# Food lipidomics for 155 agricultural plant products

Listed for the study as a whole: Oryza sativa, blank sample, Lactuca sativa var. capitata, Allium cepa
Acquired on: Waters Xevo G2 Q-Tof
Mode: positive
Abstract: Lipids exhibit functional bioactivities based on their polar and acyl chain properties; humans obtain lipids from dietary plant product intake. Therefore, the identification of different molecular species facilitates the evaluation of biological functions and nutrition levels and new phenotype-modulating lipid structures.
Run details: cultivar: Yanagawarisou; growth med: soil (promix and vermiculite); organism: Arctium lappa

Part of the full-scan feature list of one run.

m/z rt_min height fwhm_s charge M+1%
568.393 2.53 3.8e2 11 - -
643.479 2.53 3.1e2 12 - -
167.108 2.55 1.2e3 6 - -
444.310 2.55 8.2e2 5 - -
547.390 2.55 7.3e2 8 - -
759.467 2.55 5.7e2 7 - -
219.174 2.55 4.2e2 5 - -
865.577 2.55 4.0e2 13 - -
350.259 2.55 3.5e2 6 - -
802.533 2.55 3.0e2 6 - -
301.219 2.55 2.9e2 7 - -
774.477 2.55 2.9e2 10 - -
459.311 2.57 1.0e3 4 - -
678.467 2.57 9.7e2 9 - -
752.469 2.57 8.9e2 7 - -
659.468 2.57 7.2e2 13 - -
349.253 2.57 6.1e2 13 - -
645.408 2.57 4.8e2 15 - -
339.290 2.59 1.4e3 5 - -
581.399 2.59 8.9e2 5 - -
582.400 2.59 7.4e2 6 - -
457.306 2.59 5.6e2 6 - -
714.492 2.59 4.7e2 11 - -
171.149 2.59 3.4e2 13 - -
830.513 2.61 1.2e3 8 - -
1078.227 2.61 1.0e3 4 - -
149.931 2.61 6.8e2 20 - -
842.530 2.61 5.5e2 3 - -
827.526 2.61 4.3e2 5 - -
714.506 2.61 4.1e2 6 - -
416.314 2.61 4.0e2 10 - -
807.512 2.61 3.2e2 8 - -
1076.887 2.62 1.3e3 8 - -
789.516 2.62 7.0e2 9 - -
627.462 2.62 6.3e2 12 - -
823.532 2.62 5.0e2 5 - -
790.507 2.62 5.0e2 7 - -
271.283 2.62 4.7e2 9 - -
587.414 2.62 4.5e2 7 - -
821.528 2.62 3.6e2 10 - -
771.467 2.64 3.8e2 7 - -
629.427 2.64 2.8e2 7 - -
147.932 2.66 7.4e2 15 - -
712.481 2.66 5.4e2 21 - -
461.336 2.66 4.3e2 9 - -
704.489 2.68 6.2e2 11 - -
600.323 2.68 6.0e2 5 - -
624.390 2.68 3.4e2 9 - -
1072.564 2.71 1.5e3 5 - -
509.365 2.71 1.0e3 6 - -
611.469 2.71 1.0e3 7 - -
1072.896 2.71 8.4e2 5 - -
602.294 2.71 6.8e2 8 - -
367.267 2.71 4.7e2 6 - -
299.204 2.71 4.0e2 5 - -
991.548 2.72 9.0e2 5 - -
774.506 2.72 8.6e2 6 - -
659.473 2.72 6.1e2 22 - -
328.326 2.72 5.3e2 10 - -
973.546 2.72 5.3e2 5 1 60
951.568 2.72 3.7e2 5 - -
363.272 2.72 2.9e2 6 - -
611.462 2.73 1.4e3 9 - -
975.574 2.73 1.2e3 6 1 47
935.570 2.73 8.1e2 3 - -
271.272 2.73 4.2e2 8 - -
199.172 2.73 3.2e2 11 - -
310.312 2.75 1.4e3 5 - -
820.542 2.75 6.3e2 13 - -
806.505 2.75 5.4e2 5 - -
586.420 2.75 4.8e2 9 - -
805.541 2.76 9.7e2 5 - -
842.557 2.77 1.1e3 10 1 60
832.519 2.77 4.5e2 7 - -
581.393 2.77 4.4e2 12 - -
741.464 2.80 9.2e2 5 - -
757.463 2.80 7.7e2 5 1 60
492.365 2.80 6.1e2 6 - -
802.519 2.80 5.5e2 10 - -
454.351 2.80 4.7e2 7 - -
784.465 2.80 2.9e2 8 - -
832.553 2.80 2.9e2 4 - -
179.074 2.82 1.2e3 6 - -
827.560 2.82 9.6e2 6 - -
459.317 2.84 8.2e2 4 - -
221.150 2.84 7.9e2 8 - -
812.535 2.84 4.7e2 8 - -
228.198 2.84 1.4e3 4 - -
420.789 2.84 8.6e2 9 - -
327.271 2.84 3.8e2 5 - -
601.254 2.87 5.2e2 5 - -
521.360 2.87 4.5e2 3 - -
509.361 2.87 3.8e2 11 - -
970.603 2.88 1.3e3 8 1 63
848.583 2.88 1.1e3 13 - -
520.351 2.88 7.3e2 8 - -
629.448 2.88 4.5e2 13 - -
412.775 2.88 4.4e2 7 - -
349.255 2.88 3.9e2 6 - -
772.507 2.88 2.8e2 12 - -
367.262 2.88 2.8e2 10 - -
492.357 2.90 9.8e2 9 - -
848.558 2.90 9.4e2 3 - -
743.476 2.90 4.9e2 7 - -
840.528 2.90 4.4e2 8 - -
118.087 2.90 4.1e2 32 - -
299.198 2.90 3.0e2 8 - -
413.284 2.90 3.0e2 4 - -
818.550 2.91 6.9e2 7 - -
830.515 2.93 9.5e2 9 - -
188.962 2.93 6.3e2 16 - -
353.290 2.93 5.1e2 7 - -
849.599 2.95 1.3e3 6 - -
756.499 2.95 9.6e2 8 - -
341.302 2.95 8.6e2 9 - -
829.468 2.95 8.6e2 10 - -
171.146 2.95 5.1e2 17 - -
691.497 2.95 4.8e2 8 - -
820.545 2.95 4.7e2 8 - -
835.567 2.95 3.7e2 10 - -
847.570 2.98 1.3e3 6 - -
811.548 2.98 8.1e2 7 - -
827.472 2.98 7.3e2 9 - -
821.549 2.98 5.4e2 8 - -
820.565 2.98 4.8e2 11 - -
601.521 2.98 2.8e2 10 - -
794.531 3.02 6.9e2 13 - -
341.289 3.02 4.0e2 11 - -
866.580 3.02 3.5e2 9 - -
569.447 3.02 3.1e2 11 - -
441.796 3.03 5.1e2 10 - -
454.300 3.03 3.0e2 20 - -
229.127 3.03 3.0e2 5 - -
434.299 3.04 6.2e2 12 - -
617.423 3.04 5.0e2 12 - -
443.308 3.04 4.6e2 6 - -
714.514 3.04 4.6e2 10 - -
368.425 3.04 3.6e2 4 - -
492.368 3.04 3.0e2 6 - -
840.540 3.06 5.7e2 4 1 36
761.496 3.06 4.8e2 7 - -
602.332 3.06 4.3e2 4 - -
365.284 3.06 3.0e2 9 - -
155.113 3.06 2.9e2 6 - -
351.270 3.08 1.2e3 6 - -
778.520 3.08 7.3e2 6 - -
413.779 3.10 1.3e3 10 - -
421.785 3.10 1.1e3 6 - -
413.269 3.10 8.9e2 7 - -
170.133 3.10 8.1e2 17 - -
813.528 3.10 6.7e2 11 - -
788.545 3.12 1.0e3 10 - -
411.784 3.12 7.7e2 9 - -
799.565 3.12 7.4e2 10 - -
449.333 3.12 7.3e2 10 - -
184.076 3.12 3.5e2 7 - -
816.533 3.15 1.1e3 11 - -
188.959 3.15 9.7e2 18 - -
629.468 3.15 9.5e2 9 - -
424.794 3.15 4.9e2 10 - -
427.370 3.15 3.3e2 5 - -
807.538 3.18 1.3e3 6 - -
338.339 3.18 1.3e3 4 - -
736.498 3.18 9.3e2 10 - -
190.959 3.18 8.6e2 24 - -
812.553 3.18 7.6e2 14 - -
852.577 3.18 6.5e2 10 - -
737.487 3.18 3.5e2 8 - -
149.933 3.20 9.2e2 19 - -
801.531 3.20 8.9e2 7 - -
755.497 3.20 8.3e2 10 1 29
782.537 3.20 7.6e2 15 - -
824.590 3.20 3.9e2 12 - -
855.496 3.22 1.1e3 5 - -
645.442 3.22 1.0e3 3 - -
797.568 3.22 8.7e2 6 - -
630.482 3.22 7.7e2 8 - -
819.555 3.22 7.7e2 7 - -
408.774 3.22 6.9e2 4 - -
595.471 3.22 6.5e2 10 - -
712.488 3.22 5.3e2 9 - -
171.142 3.22 3.5e2 10 - -
844.527 3.24 1.2e3 3 1 50
782.525 3.24 1.1e3 9 - -
338.260 3.24 9.2e2 5 - -
422.804 3.24 8.8e2 9 - -
829.514 3.24 8.3e2 9 - -
430.794 3.24 6.4e2 4 - -
690.507 3.24 5.8e2 5 - -
466.349 3.24 4.8e2 4 - -
829.024 3.24 4.7e2 5 - -
483.390 3.24 4.1e2 7 - -
780.511 3.25 6.7e2 10 - -
829.593 3.27 7.6e2 3 - -
569.433 3.27 5.0e2 6 - -
779.540 3.27 3.9e2 8 - -
523.433 3.28 1.3e3 4 - -
630.433 3.28 1.3e3 4 - -
842.513 3.28 6.9e2 2 - -
770.533 3.28 5.8e2 15 - -
